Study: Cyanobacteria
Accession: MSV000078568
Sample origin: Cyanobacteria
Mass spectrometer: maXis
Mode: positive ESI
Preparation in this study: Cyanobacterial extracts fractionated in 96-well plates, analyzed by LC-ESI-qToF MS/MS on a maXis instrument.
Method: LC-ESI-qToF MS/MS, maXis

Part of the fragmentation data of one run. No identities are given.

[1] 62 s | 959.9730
307.929   33
451.492   46
524.740   42
657.938   37
716.805   29
879.085   34
922.006   28
924.005   36
941.491   34
957.992   248
958.458   36
959.962   999

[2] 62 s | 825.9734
95.011   28
167.948   31
260.001   35
355.913   28
357.894   33
411.939   29
436.817   28
449.914   41
469.916   31
487.962   31
527.365   26
565.967   29
570.496   29
581.931   68
613.857   26
641.094   38
693.941   110
695.921   25
695.962   42
696.959   25
700.541   33
701.674   33
720.353   34
750.919   31
780.751   29
808.023   27
823.012   32
825.964   999

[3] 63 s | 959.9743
157.046   36
422.323   40
476.260   32
545.967   34
565.733   39
571.133   31
700.378   28
705.893   37
812.645   32
858.367   31
859.615   29
872.953   30
874.270   28
908.703   39
916.830   28
924.870   28
933.564   28
940.975   28
949.931   31
949.974   34
950.575   39
957.989   250
959.964   999

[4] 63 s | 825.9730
265.907   41
291.931   47
337.893   44
353.080   38
357.898   88
359.904   40
390.986   46
495.588   36
543.950   38
563.927   42
581.929   76
582.910   49
633.833   45
643.777   45
673.832   35
675.843   36
675.956   40
693.947   106
694.041   35
694.953   72
695.941   115
711.928   41
783.456   43
790.015   35
798.850   35
805.958   35
822.008   64
825.964   999

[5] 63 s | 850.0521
227.087   65
243.943   63
302.145   61
317.153   88
340.928   68
342.050   89
453.914   96
501.008   86
519.324   61
523.952   75
563.966   72
583.963   51
631.701   63
655.977   65
663.760   67
675.975   51
676.974   61
693.994   53
702.091   61
781.102   65
807.998   999
809.006   221
809.104   63
809.994   117
831.876   61
845.396   67
847.948   121
850.044   633

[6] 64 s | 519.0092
150.965   98
197.027   87
197.773   98
216.041   87
296.920   96
367.178   113
374.074   87
390.443   109
395.482   128
413.250   163
433.939   159
447.164   115
451.482   89
451.980   107
474.728   89
480.471   368
489.481   340
498.490   999
498.996   305
499.493   120
499.988   96
507.493   768
508.007   91
510.003   137
510.493   100
511.022   115
512.936   98
519.004   311

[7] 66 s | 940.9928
425.482   749
442.483   892
805.190   660
833.173   874
836.704   714
879.763   803
882.019   660
892.089   874
897.927   446
902.001   464
902.024   999
903.018   678
921.997   928

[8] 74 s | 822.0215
146.021   400
258.032   307
263.899   269
319.191   353
407.921   353
450.026   284
468.944   284
474.793   361
578.247   338
578.989   269
581.931   515
644.793   269
651.060   277
689.991   469
693.941   999
714.990   269
822.027   976

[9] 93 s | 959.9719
113.105   91
330.971   86
386.466   113
394.990   119
451.991   84
473.931   93
666.902   86
676.993   68
809.868   101
817.396   86
825.957   47
847.656   74
884.807   95
940.984   109
941.492   80
949.975   78
957.994   430
959.963   999

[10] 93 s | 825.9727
235.150   46
284.895   47
337.894   40
405.914   36
424.904   38
443.397   33
449.899   38
469.910   35
471.919   45
489.960   39
500.804   38
563.937   33
579.930   45
581.927   36
582.101   38
583.928   32
617.833   34
653.754   35
673.925   40
674.034   32
678.977   48
693.948   54
715.704   40
715.922   33
763.076   36
818.904   32
822.020   54
825.965   999

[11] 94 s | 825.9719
187.061   33
247.897   32
335.899   25
336.950   29
337.901   29
376.836   33
424.953   27
445.911   26
454.937   36
469.911   45
472.922   26
484.934   27
545.939   34
577.979   27
581.924   25
582.932   33
582.966   31
583.920   26
693.946   76
694.960   17
696.939   38
720.744   29
749.001   31
789.992   24
822.007   49
822.559   28
823.013   31
825.963   999

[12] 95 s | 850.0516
133.974   81
183.952   87
301.157   94
319.933   52
339.978   96
389.001   117
441.986   75
442.287   69
451.974   75
481.998   71
503.948   87
523.151   67
552.015   48
574.062   102
602.940   67
609.801   92
671.907   69
672.681   69
675.989   156
721.321   73
731.970   110
807.998   999
809.000   212
809.210   69
810.999   85
847.940   154
850.043   655
